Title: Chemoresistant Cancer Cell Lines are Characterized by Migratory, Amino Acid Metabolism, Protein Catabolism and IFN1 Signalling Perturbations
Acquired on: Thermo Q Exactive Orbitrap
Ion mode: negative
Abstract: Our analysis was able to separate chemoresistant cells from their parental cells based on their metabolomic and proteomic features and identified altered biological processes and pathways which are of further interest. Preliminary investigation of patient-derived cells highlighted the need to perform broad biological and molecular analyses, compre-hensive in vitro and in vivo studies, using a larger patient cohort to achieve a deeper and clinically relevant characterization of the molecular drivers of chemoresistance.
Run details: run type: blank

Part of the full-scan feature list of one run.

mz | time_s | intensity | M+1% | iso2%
624.357 | 257 | 2.4e5 | - | -
634.345 | 257 | 1.8e5 | - | -
183.139 | 258 | 1.7e5 | - | -
232.739 | 259 | 3.4e5 | - | -
388.727 | 259 | 3.1e5 | - | -
332.680 | 259 | 2.5e5 | - | -
499.561 | 259 | 2.3e5 | - | -
310.714 | 259 | 2.3e5 | - | -
319.760 | 259 | 2.2e5 | - | -
121.029 | 259 | 2.1e5 | - | -
114.932 | 259 | 1.9e5 | - | -
498.588 | 259 | 1.8e5 | - | -
294.819 | 259 | 1.7e5 | - | -
231.829 | 259 | 1.6e5 | - | -
221.154 | 259 | 1.3e5 | - | -
320.721 | 259 | 2.1e5 | - | -
177.092 | 259 | 1.8e5 | - | -
235.170 | 259 | 1.6e5 | - | -
474.662 | 260 | 2.0e5 | - | -
124.905 | 260 | 1.6e5 | - | -
115.040 | 260 | 1.5e5 | - | -
119.951 | 261 | 2.2e5 | - | -
320.761 | 262 | 2.7e5 | - | -
220.790 | 263 | 3.3e5 | - | -
232.724 | 263 | 2.2e5 | - | -
672.457 | 264 | 2.0e5 | - | -
413.689 | 264 | 1.6e5 | - | -
219.863 | 265 | 3.2e5 | - | -
327.689 | 265 | 2.5e5 | - | -
317.729 | 265 | 2.2e5 | - | -
169.873 | 265 | 2.1e5 | - | -
294.709 | 266 | 1.9e5 | - | -
321.757 | 266 | 1.7e5 | - | -
318.689 | 267 | 3.7e5 | - | -
234.774 | 267 | 2.5e5 | - | -
292.010 | 267 | 1.4e5 | - | -
223.761 | 268 | 1.9e5 | - | -
212.810 | 268 | 1.6e5 | - | -
198.829 | 269 | 7.2e5 | - | -
503.557 | 269 | 2.3e5 | - | -
212.823 | 269 | 2.0e5 | - | -
307.726 | 269 | 3.7e5 | - | -
223.810 | 269 | 2.5e5 | - | -
214.786 | 269 | 2.3e5 | - | -
212.845 | 269 | 2.2e5 | - | -
203.802 | 269 | 1.9e5 | - | -
412.626 | 270 | 7.7e5 | - | -
410.628 | 270 | 7.6e5 | - | -
392.663 | 270 | 5.6e5 | - | -
412.592 | 270 | 5.3e5 | - | -
414.624 | 270 | 5.3e5 | - | -
222.803 | 270 | 4.0e5 | - | -
481.595 | 270 | 3.5e5 | - | -
501.559 | 270 | 3.5e5 | - | -
416.622 | 270 | 2.2e5 | - | -
301.732 | 271 | 6.2e5 | - | -
258.798 | 271 | 4.2e5 | - | -
205.799 | 271 | 2.2e5 | - | -
92.067 | 271 | 1.8e5 | - | -
410.594 | 272 | 4.1e5 | - | -
390.665 | 272 | 3.7e5 | - | -
180.864 | 272 | 3.3e5 | - | -
232.825 | 272 | 2.8e5 | - | -
189.837 | 272 | 2.6e5 | - | -
320.720 | 272 | 1.9e5 | - | -
512.487 | 272 | 1.8e5 | - | -
414.590 | 273 | 3.3e5 | - | -
124.905 | 273 | 1.8e5 | - | -
183.138 | 274 | 1.4e5 | - | -
394.660 | 275 | 5.0e5 | - | -
218.858 | 275 | 3.1e5 | - | -
115.040 | 275 | 1.7e5 | - | -
256.800 | 276 | 3.4e5 | - | -
203.854 | 277 | 3.6e5 | - | -
396.658 | 277 | 3.4e5 | - | -
296.728 | 277 | 3.2e5 | - | -
116.930 | 277 | 1.6e5 | - | -
170.997 | 277 | 1.4e5 | - | -
483.593 | 278 | 3.5e5 | - | -
292.733 | 279 | 3.5e5 | - | -
265.147 | 279 | 3.0e5 | - | -
650.496 | 279 | 2.3e5 | - | -
263.777 | 279 | 2.3e5 | - | -
474.662 | 279 | 1.9e5 | - | -
408.630 | 279 | 2.7e5 | - | -
284.804 | 279 | 1.9e5 | - | -
309.173 | 279 | 1.7e5 | - | -
250.036 | 279 | 1.5e5 | - | -
286.802 | 280 | 1.5e5 | - | -
485.591 | 281 | 2.6e5 | - | -
96.939 | 281 | 2.6e5 | - | -
124.905 | 281 | 2.4e5 | - | -
317.729 | 281 | 1.9e5 | - | -
406.660 | 281 | 1.8e5 | - | -
115.076 | 282 | 5.3e5 | - | -
203.802 | 282 | 2.4e5 | - | -
205.799 | 282 | 2.3e5 | - | -
233.827 | 283 | 2.2e5 | - | -
214.144 | 284 | 8.0e5 | - | -
549.270 | 284 | 1.8e5 | - | -
121.931 | 285 | 2.3e5 | - | -
372.734 | 285 | 2.3e5 | - | -
624.357 | 285 | 1.9e5 | - | -
298.189 | 285 | 1.6e5 | - | -
299.763 | 286 | 2.4e5 | - | -
212.845 | 286 | 2.1e5 | - | -
121.029 | 286 | 2.0e5 | - | -
325.691 | 287 | 8.1e5 | - | -
123.897 | 287 | 2.7e5 | - | -
159.066 | 287 | 1.4e5 | - | -
319.698 | 288 | 7.4e5 | - | -
216.860 | 288 | 3.4e5 | - | -
381.202 | 288 | 2.9e5 | - | -
320.761 | 288 | 2.9e5 | - | -
154.087 | 288 | 2.4e5 | - | -
114.056 | 288 | 1.8e5 | - | -
206.046 | 288 | 1.7e5 | - | -
241.217 | 289 | 2.7e5 | - | -
741.501 | 289 | 2.4e5 | - | -
471.635 | 289 | 1.3e5 | - | -
741.423 | 290 | 1.9e5 | - | -
234.774 | 291 | 2.2e5 | - | -
388.728 | 291 | 1.9e5 | - | -
117.019 | 291 | 1.8e5 | - | -
221.862 | 292 | 2.5e5 | - | -
503.558 | 292 | 2.2e5 | - | -
131.090 | 292 | 1.3e5 | - | -
103.040 | 293 | 3.2e5 | - | -
205.867 | 294 | 7.0e5 | - | -
240.753 | 294 | 2.4e5 | - | -
230.753 | 294 | 2.2e5 | - | -
187.839 | 294 | 2.0e5 | - | -
212.824 | 295 | 1.5e5 | - | -
241.144 | 296 | 5.2e5 | - | -
549.269 | 296 | 1.9e5 | - | -
286.801 | 296 | 1.9e5 | - | -
332.638 | 296 | 1.9e5 | - | -
116.929 | 296 | 1.3e5 | - | -
137.024 | 297 | 2.2e5 | - | -
159.066 | 297 | 1.1e5 | - | -
225.149 | 298 | 2.0e5 | - | -
288.156 | 298 | 2.0e5 | - | -
171.102 | 298 | 1.9e5 | - | -
309.173 | 298 | 1.8e5 | - | -
188.903 | 299 | 2.4e5 | - | -
409.654 | 299 | 2.1e5 | - | -
385.722 | 299 | 1.9e5 | - | -
114.056 | 300 | 1.8e5 | - | -
207.864 | 300 | 1.2e5 | - | -
232.802 | 302 | 1.7e5 | - | -
139.917 | 302 | 1.4e5 | - | -
290.013 | 303 | 2.7e5 | - | -
139.007 | 303 | 2.4e5 | - | -
376.729 | 303 | 2.4e5 | - | -
324.756 | 304 | 2.4e5 | - | -
365.731 | 304 | 2.3e5 | - | -
194.877 | 304 | 1.5e5 | - | -
294.820 | 305 | 2.0e5 | - | -
184.967 | 305 | 1.8e5 | - | -
388.728 | 306 | 2.8e5 | - | -
130.931 | 306 | 2.4e5 | - | -
212.845 | 306 | 2.1e5 | - | -
317.729 | 306 | 1.8e5 | - | -
232.824 | 306 | 1.8e5 | - | -
477.628 | 306 | 1.6e5 | - | -
101.060 | 306 | 1.4e5 | - | -
286.801 | 307 | 2.3e5 | - | -
408.630 | 309 | 1.7e5 | - | -
327.689 | 309 | 2.4e5 | - | -
390.665 | 310 | 2.4e5 | - | -
221.861 | 310 | 2.0e5 | - | -
187.839 | 310 | 1.9e5 | - | -
498.587 | 310 | 1.7e5 | - | -
206.046 | 310 | 1.6e5 | - | -
124.905 | 310 | 1.4e5 | - | -
241.816 | 311 | 3.9e5 | - | -
296.728 | 311 | 2.9e5 | - | -
409.654 | 311 | 2.3e5 | - | -
115.040 | 311 | 2.1e5 | - | -
250.036 | 312 | 2.2e5 | - | -
223.810 | 313 | 2.5e5 | - | -
294.179 | 313 | 1.9e5 | - | -
510.489 | 313 | 1.8e5 | - | -
413.689 | 314 | 1.9e5 | - | -
183.139 | 314 | 1.3e5 | - | -
253.217 | 316 | 1.5e5 | - | -
233.826 | 316 | 1.5e5 | - | -
114.932 | 317 | 2.1e5 | - | -
327.689 | 318 | 2.0e5 | - | -
239.819 | 319 | 3.7e5 | - | -
408.630 | 319 | 2.4e5 | - | -
114.056 | 319 | 2.2e5 | - | -
116.929 | 319 | 1.5e5 | - | -
139.917 | 320 | 2.2e5 | - | -
91.022 | 321 | 2.7e5 | - | -
309.173 | 322 | 1.7e5 | - | -
233.827 | 322 | 1.6e5 | - | -
235.170 | 322 | 1.6e5 | - | -
159.066 | 323 | 2.0e5 | - | -
240.753 | 323 | 1.8e5 | - | -
